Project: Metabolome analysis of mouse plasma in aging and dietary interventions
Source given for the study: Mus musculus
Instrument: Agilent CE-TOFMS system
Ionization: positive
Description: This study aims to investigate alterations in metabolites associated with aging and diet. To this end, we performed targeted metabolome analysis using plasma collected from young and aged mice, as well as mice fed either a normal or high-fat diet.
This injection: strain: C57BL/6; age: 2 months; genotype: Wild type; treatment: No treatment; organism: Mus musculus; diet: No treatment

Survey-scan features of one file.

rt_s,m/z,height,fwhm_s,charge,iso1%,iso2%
313,116.986,4.5e3,7,-,-,-
313,117.009,3.0e3,7,-,-,-
313,425.213,6.6e3,8,-,-,-
313,165.059,4.2e3,5,-,-,-
315,107.069,3.6e3,3,-,-,-
316,165.004,2.7e3,17,-,-,-
317,162.991,3.5e3,19,-,-,-
317,487.367,2.8e3,5,-,-,-
317,66.230,8.4e3,7,-,-,-
317,151.095,3.8e3,8,-,-,-
318,66.024,8.9e3,10,-,-,-
319,165.063,3.8e3,13,-,-,-
319,64.980,2.7e3,6,-,-,-
321,66.596,4.6e3,5,-,-,-
321,116.997,4.3e3,7,-,-,-
321,66.973,3.3e3,5,-,-,-
321,425.220,6.2e3,7,-,-,-
323,68.021,4.5e3,5,-,-,-
323,425.213,6.4e3,11,-,-,-
323,66.333,6.3e3,5,-,-,-
323,66.818,3.7e3,7,-,-,-
325,64.017,3.8e3,42,-,-,-
325,67.257,2.6e3,4,-,-,-
330,117.010,2.8e3,13,-,-,-
331,66.254,7.8e3,7,-,-,-
331,68.998,5.4e3,33,-,-,-
331,116.986,4.3e3,22,-,-,-
331,165.063,3.9e3,6,-,-,-
331,67.181,3.0e3,6,-,-,-
332,107.072,3.8e3,20,-,-,-
333,66.860,3.6e3,4,-,-,-
333,65.813,1.2e4,8,-,-,-
333,66.681,4.0e3,5,-,-,-
335,66.888,3.2e3,3,-,-,-
335,93.051,3.2e3,26,-,-,-
336,134.997,4.6e3,129,-,-,-
336,107.069,4.2e3,5,-,-,-
336,162.991,4.0e3,13,-,-,-
337,66.615,4.5e3,6,-,-,-
339,67.275,2.8e3,4,-,-,-
340,165.003,2.7e3,7,-,-,-
341,425.213,6.2e3,3,-,-,-
341,66.639,4.3e3,4,-,-,-
342,65.855,1.1e4,7,-,-,-
342,67.257,2.8e3,3,-,-,-
345,66.230,8.0e3,4,-,-,-
345,425.213,6.7e3,17,-,-,-
346,107.069,4.0e3,5,-,-,-
347,107.072,4.4e3,7,-,-,-
347,68.023,4.0e3,32,-,-,-
347,165.059,3.9e3,6,-,-,-
347,97.172,4.9e3,60,-,-,-
347,151.089,4.2e3,32,-,-,-
348,66.898,3.3e3,4,-,-,-
349,66.181,1.3e4,6,-,-,-
349,65.869,1.1e4,5,-,-,-
349,64.020,3.3e3,5,-,-,-
351,66.024,8.9e3,17,-,-,-
351,117.006,2.8e3,5,-,-,-
351,182.038,2.8e3,11,-,-,-
351,297.239,2.8e3,37,-,-,-
352,116.986,4.3e3,9,-,-,-
353,66.672,4.3e3,7,-,-,-
353,93.049,3.3e3,4,-,-,-
354,116.996,4.0e3,4,-,-,-
357,67.026,3.5e3,22,-,-,-
357,116.986,4.0e3,5,-,-,-
359,65.864,1.2e4,4,-,-,-
361,66.230,8.3e3,20,-,-,-
361,66.343,6.4e3,5,-,-,-
361,97.216,2.6e3,11,-,-,-
362,65.986,9.1e3,6,-,-,-
362,66.029,8.8e3,8,-,-,-
363,385.291,2.6e3,15,-,-,-
363,151.089,4.3e3,8,-,-,-
364,66.757,4.0e3,7,-,-,-
365,134.997,4.1e3,29,-,-,-
366,165.063,4.6e3,39,-,-,-
366,162.991,3.9e3,35,-,-,-
367,425.213,6.4e3,13,-,-,-
367,66.512,5.1e3,5,-,-,-
367,66.959,3.2e3,3,-,-,-
368,182.038,2.8e3,3,-,-,-
369,66.371,6.4e3,5,-,-,-
369,93.053,3.5e3,27,-,-,-
369,67.219,2.8e3,4,-,-,-
369,64.976,2.8e3,16,-,-,-
370,68.015,3.8e3,5,-,-,-
371,67.026,3.3e3,8,-,-,-
371,182.033,3.3e3,10,-,-,-
372,66.568,4.7e3,4,-,-,-
372,165.004,2.7e3,5,-,-,-
373,107.072,4.1e3,5,-,-,-
373,66.390,6.0e3,7,-,-,-
375,66.347,6.3e3,9,-,-,-
375,369.302,4.7e3,7,-,-,-
377,67.021,3.1e3,5,-,-,-
379,327.229,8.0e3,7,1,23,-
379,70.990,8.0e3,7,-,-,-
379,138.033,7.5e3,7,-,-,-
379,371.255,7.3e3,6,-,-,-
379,415.283,6.2e3,7,1,24,-
379,429.305,4.6e3,7,-,-,-
379,326.208,4.2e3,7,-,-,-
379,269.191,3.8e3,6,-,-,-
380,659.985,1.2e4,7,1,20,-
380,56.974,1.2e4,6,-,-,-
380,441.190,9.5e3,7,1,25,-
380,79.990,7.1e3,6,-,-,-
380,132.992,3.8e3,4,-,-,-
380,274.877,3.5e3,4,-,-,-
380,401.271,3.1e3,8,-,-,-
381,106.949,1.2e4,5,-,-,-
381,124.923,6.7e3,5,-,-,-
381,190.912,5.6e3,4,-,-,-
381,357.240,3.6e3,5,-,-,-
381,175.055,4.8e3,7,-,-,-
383,132.988,3.0e3,5,-,-,-
385,67.026,3.2e3,5,-,-,-
387,116.986,4.1e3,21,-,-,-
389,66.230,8.1e3,5,-,-,-
389,165.063,3.6e3,6,-,-,-
389,66.728,3.9e3,8,-,-,-
390,107.069,3.8e3,10,-,-,-
391,151.089,4.0e3,47,-,-,-
391,66.846,3.6e3,7,-,-,-
391,93.052,3.0e3,23,-,-,-
392,67.257,2.8e3,5,-,-,-
393,66.253,7.8e3,7,-,-,-
393,64.017,3.7e3,93,-,-,-
393,165.059,3.7e3,23,-,-,-
393,162.991,3.3e3,4,-,-,-
395,66.427,5.8e3,5,-,-,-
395,165.063,3.4e3,8,-,-,-
395,83.149,2.9e3,71,-,-,-
397,385.291,2.8e3,37,-,-,-
397,457.349,2.7e3,11,-,-,-
399,311.255,4.0e3,21,1,21,-
399,107.069,3.7e3,7,-,-,-
401,97.171,4.0e3,11,-,-,-
403,65.837,1.2e4,15,-,-,-
403,68.019,4.3e3,8,-,-,-
403,377.323,3.1e3,5,-,-,-
405,66.690,4.2e3,6,-,-,-
406,316.287,3.2e3,97,-,-,-
406,83.149,2.9e3,23,-,-,-
407,66.531,4.9e3,5,-,-,-
407,489.318,4.4e3,5,1,34,-
408,70.066,9.9e3,5,-,-,-
408,87.405,3.5e3,4,-,-,-
409,97.173,3.9e3,6,-,-,-
409,67.025,3.2e3,6,-,-,-
411,66.889,3.4e3,3,-,-,-
411,66.865,3.5e3,12,-,-,-
412,67.304,2.6e3,9,-,-,-
414,66.277,7.3e3,13,-,-,-
415,66.465,5.7e3,4,-,-,-
415,68.072,2.9e3,7,-,-,-
416,162.995,2.8e3,11,-,-,-
417,134.997,4.4e3,45,-,-,-
417,66.879,3.4e3,6,-,-,-
417,66.945,3.2e3,5,-,-,-
418,65.785,1.3e4,4,-,-,-
418,457.353,3.1e3,37,-,-,-
419,66.160,1.3e4,7,-,-,-
419,116.986,4.1e3,15,-,-,-
419,68.019,4.0e3,11,-,-,-
419,93.052,3.4e3,37,-,-,-
419,67.021,3.2e3,7,-,-,-
421,425.213,6.4e3,18,-,-,-
421,377.330,3.2e3,75,-,-,-
422,205.196,8.0e3,97,1,21,-
422,97.171,3.9e3,17,-,-,-
422,125.039,2.7e3,55,-,-,-
426,165.003,2.9e3,16,-,-,-
427,65.902,9.9e3,10,-,-,-
427,66.380,6.3e3,7,-,-,-
427,66.469,5.6e3,7,-,-,-
427,66.625,4.5e3,7,-,-,-
429,165.063,3.6e3,12,-,-,-
429,162.991,3.7e3,10,-,-,-
431,117.010,2.7e3,7,-,-,-
431,311.261,3.7e3,9,-,-,-
431,68.076,2.9e3,7,-,-,-
433,425.220,6.7e3,9,-,-,-
436,67.313,2.7e3,4,-,-,-
437,66.212,9.8e3,5,-,-,-
437,369.295,4.4e3,10,-,-,-
437,162.996,3.1e3,6,-,-,-
438,165.059,3.6e3,17,-,-,-
438,84.961,2.7e3,37,-,-,-
439,65.771,1.3e4,5,-,-,-
439,425.220,6.7e3,4,-,-,-
439,68.020,4.2e3,19,-,-,-
440,66.785,3.7e3,4,-,-,-
441,117.092,9.6e3,97,-,-,-
441,83.149,3.1e3,17,-,-,-
445,66.879,3.4e3,5,-,-,-
445,67.304,2.8e3,5,-,-,-
447,151.089,4.0e3,48,-,-,-
448,66.667,4.5e3,5,-,-,-
448,107.073,4.4e3,47,-,-,-
451,425.219,6.8e3,8,-,-,-
451,117.010,2.7e3,22,-,-,-
452,116.996,3.9e3,4,-,-,-
452,162.990,3.4e3,27,-,-,-
453,66.959,3.3e3,3,-,-,-
453,93.052,3.5e3,19,-,-,-
454,66.889,3.3e3,7,-,-,-
455,297.239,2.8e3,19,-,-,-
455,133.035,8.2e3,99,-,-,-
455,165.063,3.8e3,16,-,-,-
456,162.995,3.4e3,19,-,-,-
459,288.254,6.4e3,97,-,-,-
459,66.733,3.9e3,6,-,-,-
459,93.049,3.2e3,11,-,-,-
461,59.050,2.8e3,98,-,-,-
463,66.978,3.3e3,5,-,-,-
463,251.073,3.1e3,96,-,-,-
465,164.984,2.7e3,10,-,-,-
467,165.059,3.9e3,22,-,-,-
467,622.029,1.3e4,97,-,-,-
467,66.719,4.1e3,5,-,-,-
469,66.277,7.2e3,6,-,-,-
469,65.902,1.1e4,5,-,-,-
469,66.724,4.3e3,4,-,-,-
469,83.149,2.8e3,29,-,-,-
470,93.053,2.7e3,3,-,-,-
471,425.213,6.6e3,23,-,-,-
472,64.984,2.9e3,4,-,-,-
473,66.549,4.9e3,5,-,-,-
473,67.191,3.2e3,5,-,-,-
475,93.051,3.1e3,9,-,-,-
476,66.230,7.8e3,5,-,-,-
476,66.851,3.5e3,5,-,-,-
476,152.130,3.1e3,95,-,-,-
477,97.171,4.2e3,44,-,-,-
477,107.068,3.9e3,5,-,-,-
477,93.051,3.1e3,9,-,-,-
478,66.160,1.3e4,9,-,-,-
478,165.004,4.3e3,3,-,-,-
478,107.021,3.4e3,2,-,-,-
478,168.026,3.1e3,5,-,-,-
481,155.031,9.3e3,11,-,-,-
481,208.986,4.4e3,3,-,-,-
481,264.952,3.2e3,11,-,-,-
481,222.964,2.7e3,3,-,-,-
481,668.877,1.3e4,4,1,11,-
481,82.028,1.1e4,11,-,-,-
481,153.035,9.5e3,4,-,-,-
481,125.039,9.4e3,5,-,-,-
481,532.899,7.9e3,10,-,-,-
481,252.951,6.8e3,3,-,-,-
481,113.023,4.4e3,5,-,-,-
481,295.947,3.7e3,15,-,-,-
481,115.037,3.6e3,24,-,-,-
481,196.964,3.4e3,4,-,-,-
481,53.000,3.1e3,15,-,-,-
481,703.369,3.0e3,9,-,-,-
481,123.004,3.0e3,13,-,-,-
481,238.975,2.8e3,7,-,-,-
481,567.391,2.6e3,7,-,-,-
482,974.817,1.3e4,4,1,19,-
482,108.986,1.2e4,17,-,-,-
482,736.868,1.0e4,7,1,13,-
482,940.820,9.8e3,4,1,18,-
482,804.846,8.7e3,7,1,15,-
482,872.842,8.3e3,7,1,18,-
482,95.048,6.4e3,13,-,-,-
482,96.042,4.8e3,21,-,-,-
482,861.508,4.6e3,4,-,-,-
482,929.496,4.1e3,3,-,-,-
482,635.879,4.0e3,11,1,32,-
482,601.386,3.8e3,7,2,43,-
482,952.160,3.6e3,5,-,-,-
482,669.375,3.6e3,8,-,-,-
482,816.183,3.4e3,5,-,-,-
482,907.333,3.3e3,6,2,75,-
482,975.322,3.3e3,5,2,73,-
482,567.399,3.2e3,13,-,-,-
482,997.479,3.1e3,3,-,-,-
482,941.326,3.0e3,9,2,59,-
482,873.340,2.9e3,7,-,-,-
482,737.369,2.8e3,5,2,47,-
482,907.171,2.7e3,5,-,-,-
483,101.023,5.4e3,15,-,-,-
485,65.738,7.2e3,5,-,-,-
485,644.013,1.2e4,38,-,-,-
485,65.968,5.2e3,3,-,-,-
485,487.359,4.7e3,91,-,-,-
487,159.972,3.5e3,6,-,-,-
487,425.220,1.2e4,16,-,-,-
488,55.146,7.4e3,6,-,-,-
488,385.291,3.6e3,126,-,-,-
489,65.893,5.8e3,4,-,-,-
490,310.237,6.3e3,40,-,-,-
490,531.392,3.4e3,35,-,-,-
491,253.215,4.5e3,42,-,-,-
491,281.248,3.8e3,45,-,-,-
492,338.268,3.3e3,40,-,-,-
492,159.967,3.0e3,7,-,-,-
493,267.229,6.0e3,43,1,17,-
495,608.875,3.3e3,25,-,-,-
495,311.255,1.1e4,45,-,-,-
495,413.324,5.8e3,85,-,-,-
496,369.302,7.2e3,145,-,-,-
496,159.972,2.7e3,7,-,-,-
498,325.271,7.0e3,43,-,-,-
499,66.160,9.1e3,6,-,-,-
499,225.074,2.8e3,39,-,-,-
499,457.353,4.5e3,237,-,-,-
500,68.021,3.4e3,6,-,-,-
500,66.606,3.2e3,5,-,-,-
501,65.799,8.7e3,4,-,-,-
501,426.220,3.3e3,71,-,-,-
503,297.239,5.7e3,32,-,-,-
503,158.089,5.9e3,47,-,-,-
504,425.213,1.3e4,22,-,-,-
504,341.266,4.7e3,207,-,-,-
505,85.027,1.2e4,42,-,-,-
505,65.724,1.2e4,4,-,-,-
506,355.281,9.5e3,201,-,-,-
506,66.601,3.7e3,7,-,-,-
507,64.980,2.8e3,6,-,-,-
507,122.058,7.1e3,209,-,-,-
511,429.320,2.9e3,201,-,-,-
511,66.160,1.1e4,6,-,-,-
512,297.239,5.0e3,25,-,-,-
515,68.021,3.8e3,11,-,-,-
516,117.016,4.3e3,37,-,-,-
517,67.021,3.1e3,6,-,-,-
518,66.230,7.7e3,5,-,-,-
518,117.011,4.0e3,59,-,-,-
519,97.172,5.0e3,48,-,-,-
521,134.997,9.1e3,3,-,-,-
521,162.990,5.9e3,3,-,-,-
521,84.963,3.9e3,7,-,-,-
521,66.775,3.7e3,5,-,-,-
523,66.992,3.0e3,8,-,-,-
524,66.408,5.8e3,3,-,-,-
525,66.253,7.7e3,22,-,-,-
526,66.902,3.4e3,5,-,-,-
529,165.024,5.9e3,5,-,-,-
529,104.005,3.3e3,3,-,-,-
529,101.010,1.2e4,3,1,14,10
529,203.078,1.1e4,4,-,-,-
529,137.032,9.3e3,4,1,18,-
529,119.020,5.1e3,3,-,-,-
529,163.043,3.9e3,3,-,-,-
529,204.081,2.8e3,4,-,-,-
531,107.073,3.6e3,14,-,-,-
533,267.228,3.0e3,11,-,-,-
533,297.245,2.9e3,11,-,-,-
534,153.031,5.7e3,17,-,-,-
535,425.213,7.6e3,53,-,-,-
535,116.986,6.2e3,109,-,-,-
535,107.069,3.7e3,7,-,-,-
537,68.022,4.0e3,4,-,-,-
538,67.025,3.3e3,7,-,-,-
539,66.389,6.2e3,5,-,-,-
539,68.017,4.1e3,3,-,-,-
541,66.352,6.4e3,11,-,-,-
541,66.408,5.8e3,4,-,-,-
542,67.002,3.0e3,7,-,-,-
542,68.076,2.9e3,11,-,-,-
543,151.090,3.6e3,6,-,-,-
543,66.898,3.5e3,5,-,-,-
543,55.037,1.2e4,7,-,-,-
543,66.455,5.4e3,6,-,-,-
545,165.063,3.8e3,7,-,-,-
547,66.921,3.4e3,7,-,-,-
547,267.229,2.8e3,17,-,-,-
547,87.081,2.8e3,23,-,-,-
548,67.026,3.4e3,8,-,-,-
548,66.997,3.0e3,4,-,-,-
548,67.337,2.7e3,5,-,-,-
549,68.023,4.1e3,9,-,-,-
549,67.171,3.4e3,6,-,-,-
550,151.089,4.3e3,56,-,-,-
551,93.051,3.1e3,25,-,-,-
552,84.963,2.8e3,9,-,-,-
553,66.258,7.4e3,9,-,-,-
553,162.991,4.3e3,27,-,-,-
553,165.059,4.1e3,6,-,-,-
554,66.024,8.4e3,7,-,-,-
554,165.063,4.3e3,23,-,-,-
554,162.995,3.6e3,11,-,-,-
555,107.069,4.3e3,11,-,-,-
557,67.021,3.1e3,4,-,-,-
557,66.160,1.3e4,5,-,-,-
560,69.000,5.3e3,7,-,-,-
560,67.275,2.7e3,9,-,-,-
561,66.404,5.9e3,5,-,-,-
561,66.747,4.1e3,4,-,-,-
564,134.997,3.7e3,3,-,-,-
564,83.149,2.7e3,54,-,-,-
565,66.521,5.2e3,7,-,-,-
565,66.253,7.6e3,5,-,-,-
565,68.022,4.0e3,14,-,-,-
566,93.049,3.2e3,5,-,-,-
